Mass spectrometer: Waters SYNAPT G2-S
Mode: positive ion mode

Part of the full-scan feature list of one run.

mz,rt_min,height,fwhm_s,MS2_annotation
678.4377,10.61,2.4e3,33,
772.2951,10.61,2.4e3,50,
833.5331,10.61,2.3e3,75,
807.5068,10.61,2.2e3,66,
764.4900,10.61,2.2e3,99,
671.4249,10.61,2.1e3,24,
750.4613,10.61,2.0e3,46,
758.2952,10.61,2.0e3,29,
759.5039,10.61,1.9e3,46,
763.6892,10.61,1.9e3,26,
770.9977,10.61,1.9e3,26,
734.2698,10.61,1.8e3,29,
787.1010,10.61,1.8e3,38,
767.6819,10.61,1.8e3,38,
711.4546,10.67,4.3e3,43,
691.4333,10.67,3.6e3,38,
739.4784,10.67,3.2e3,75,
760.4777,10.67,3.2e3,55,
747.4662,10.67,3.2e3,34,
732.4664,10.67,3.0e3,83,
687.4388,10.67,3.0e3,21,
791.4922,10.67,2.9e3,51,
713.4547,10.67,2.9e3,38,
843.5359,10.67,2.9e3,67,
729.6511,10.67,2.8e3,38,
689.4394,10.67,2.8e3,21,
769.5009,10.67,2.7e3,26,
794.6053,10.67,2.7e3,25,
785.5049,10.67,2.7e3,61,
681.4362,10.67,2.6e3,74,
700.4359,10.67,2.5e3,45,
778.2961,10.67,2.5e3,58,
744.4627,10.67,2.5e3,34,
750.2702,10.67,2.4e3,45,
784.8952,10.67,2.3e3,21,
717.6558,10.67,2.1e3,21,
802.8999,10.67,2.0e3,46,
774.7045,10.67,1.9e3,41,
723.9467,10.67,1.9e3,34,
709.4374,10.75,4.1e3,46,
729.4628,10.75,3.9e3,62,
716.4585,10.75,3.4e3,58,
679.4276,10.75,3.3e3,43,
738.4758,10.75,2.8e3,43,
788.2984,10.75,2.8e3,29,
849.5505,10.75,2.8e3,46,
738.0654,10.75,2.6e3,21,
701.4560,10.75,2.6e3,33,
732.6541,10.75,2.4e3,50,
741.2679,10.75,2.3e3,25,
680.4224,10.75,2.3e3,38,
816.5226,10.75,2.1e3,29,
766.2922,10.75,2.1e3,17,
758.8766,10.75,1.9e3,24,
758.0832,10.75,1.7e3,36,
834.5987,10.81,3.0e4,37,
749.4750,10.81,4.2e3,33,
691.4402,10.81,3.4e3,37,
770.6757,10.81,2.7e3,36,
693.4354,10.81,2.7e3,37,
842.5426,10.81,2.6e3,26,
795.5066,10.81,2.2e3,61,
722.9604,10.81,2.0e3,53,
754.8856,10.81,2.0e3,24,
775.3001,10.81,1.9e3,25,
818.5659,10.90,2.5e3,41,
709.4631,10.96,3.1e3,46,
712.4536,10.96,2.5e3,46,
827.5415,10.96,1.9e3,16,
770.3054,10.96,1.8e3,29,
748.8821,10.96,1.7e3,21,
798.5151,11.04,4.5e3,54,
799.5082,11.04,3.3e3,21,
774.4902,11.04,3.1e3,54,
740.4781,11.04,3.0e3,41,
731.4642,11.04,2.9e3,58,
758.4717,11.04,2.8e3,54,
737.4739,11.04,2.6e3,46,
708.4519,11.04,2.6e3,37,
768.5852,11.04,2.1e3,29,
840.5313,11.04,2.1e3,34,
710.4577,11.04,2.0e3,54,
820.5365,11.04,2.0e3,44,
740.8695,11.04,2.0e3,17,
813.5302,11.04,1.9e3,41,
782.5116,11.04,1.9e3,21,
752.8772,11.04,1.9e3,29,
789.0017,11.04,1.8e3,21,
777.9013,11.04,1.8e3,66,
778.8918,11.04,1.7e3,29,
724.4710,11.10,3.7e3,24,
807.5727,11.10,3.5e3,24,
744.4743,11.10,3.4e3,36,
733.4681,11.10,3.0e3,21,
742.4741,11.10,2.4e3,41,
744.0682,11.10,2.3e3,41,
802.5100,11.10,2.2e3,46,
797.4990,11.10,2.1e3,46,
768.4747,11.10,2.0e3,32,
836.5435,11.10,1.8e3,29,
312.3264,11.16,1.5e6,12,
704.4396,11.16,2.6e3,79,
693.4495,11.16,2.2e3,46,
751.4894,11.16,1.9e3,41,
695.4426,11.16,1.9e3,44,
803.5240,11.16,1.9e3,66,
722.6661,11.16,1.9e3,53,
701.8559,11.16,1.8e3,16,
728.9566,11.16,1.7e3,29,
790.4982,11.24,1.8e3,34,
760.6845,11.24,1.8e3,33,
441.2952,11.24,1.8e3,20,
767.4937,11.24,1.7e3,46,
714.4569,11.30,2.8e3,41,
772.4906,11.30,2.8e3,49,
735.4603,11.30,2.3e3,36,
770.5028,11.30,1.8e3,58,
650.4087,11.30,1.7e3,20,
692.4349,11.30,1.7e3,37,
772.6914,11.30,1.7e3,34,
713.4581,11.38,3.4e3,25,
777.5031,11.38,2.1e3,20,
755.4663,11.38,1.9e3,44,
647.4114,11.38,1.7e3,29,
734.2763,11.38,1.7e3,24,
338.3412,11.52,3.8e4,24,
796.4995,11.52,2.0e3,24,
702.4529,11.52,1.9e3,78,
801.5221,11.58,1.9e3,34,
726.4671,11.58,1.8e3,34,
804.5488,11.72,3.2e3,49,
829.5258,11.72,2.6e3,49,
826.5340,11.72,2.4e3,53,
685.4330,11.78,1.2e5,17,
708.5086,11.78,1.2e5,22,
663.4513,11.78,1.1e5,17,
607.3883,11.78,2.2e4,12,
495.2637,11.78,2.2e4,12,
702.4103,11.78,1.9e4,12,
763.5131,11.86,2.1e3,17,
830.5680,11.91,3.4e3,29,
772.5828,12.00,4.7e3,41,
794.5645,12.00,2.5e3,33,
773.4985,12.00,1.9e3,20,
732.4643,12.00,1.8e3,20,
786.4990,12.00,1.8e3,33,
736.4862,12.00,1.8e3,20,
837.6177,12.00,1.7e3,45,
810.5982,12.06,3.4e4,41,PC 38:4; C46H84NO8P [M+H]+
340.3568,12.11,3.5e4,20,C22H46NO+
848.5532,12.11,1.4e4,37,
836.6167,12.19,2.1e3,29,
735.4757,12.25,4.3e3,25,
719.5019,12.25,2.7e3,29,
217.1048,12.39,2.6e3,115,
173.0787,12.53,1.8e3,45,
763.5885,12.53,1.8e3,33,
780.5506,12.59,1.6e4,24,
802.5337,12.59,9.9e3,20,
818.5097,12.59,6.8e3,20,
796.0741,12.59,1.9e3,25,
803.5240,12.59,1.9e3,33,
778.5325,12.67,5.9e3,29,
689.5455,12.67,4.5e3,17,
820.5299,12.67,2.1e3,12,
723.4884,12.67,1.8e3,29,
829.0518,12.81,2.2e3,20,
800.5512,13.01,2.3e3,17,
124.0871,13.20,8.9e3,29,
103.9557,13.29,1.5e4,21,
144.9821,13.29,8.5e3,21,
105.9539,13.29,6.8e3,21,
146.9804,13.29,3.7e3,21,
229.1410,13.29,2.5e3,29,
816.5637,13.35,1.9e3,26,
808.5803,13.43,9.8e5,12,C44H84NNaO8P+
782.5660,13.43,8.7e5,16,C42H82NNaO8P+
786.5983,13.43,8.3e5,16,PC 36:2; C44H84NO8P [M+H]+
806.5661,13.43,4.4e5,16,PC 38:6; C46H80NO8P [M+H]+
760.5825,13.43,4.1e5,16,PC 34:1; C42H82NO8P [M+H]+
804.5487,13.43,3.9e5,12,
828.5489,13.43,3.2e5,12,C46H80NO8P [M+Na]+
830.5616,13.43,1.8e5,12,
798.5382,13.43,1.7e5,12,
844.5230,13.43,1.6e5,12,
832.5790,13.43,8.4e4,12,
756.5502,13.43,7.0e4,16,
780.5495,13.43,4.9e4,16,
725.5534,13.43,4.7e4,21,
703.5716,13.43,4.3e4,21,
834.5942,13.43,4.2e4,12,
758.5645,13.43,3.9e4,21,
812.6103,13.43,3.3e4,16,
734.5672,13.43,3.0e4,16,
749.5050,13.43,2.8e4,21,
184.0733,13.43,1.5e4,16,
792.5486,13.43,1.4e4,16,
803.5398,13.43,1.1e4,12,
740.4670,13.43,7.8e3,12,
806.0623,13.43,5.7e3,17,
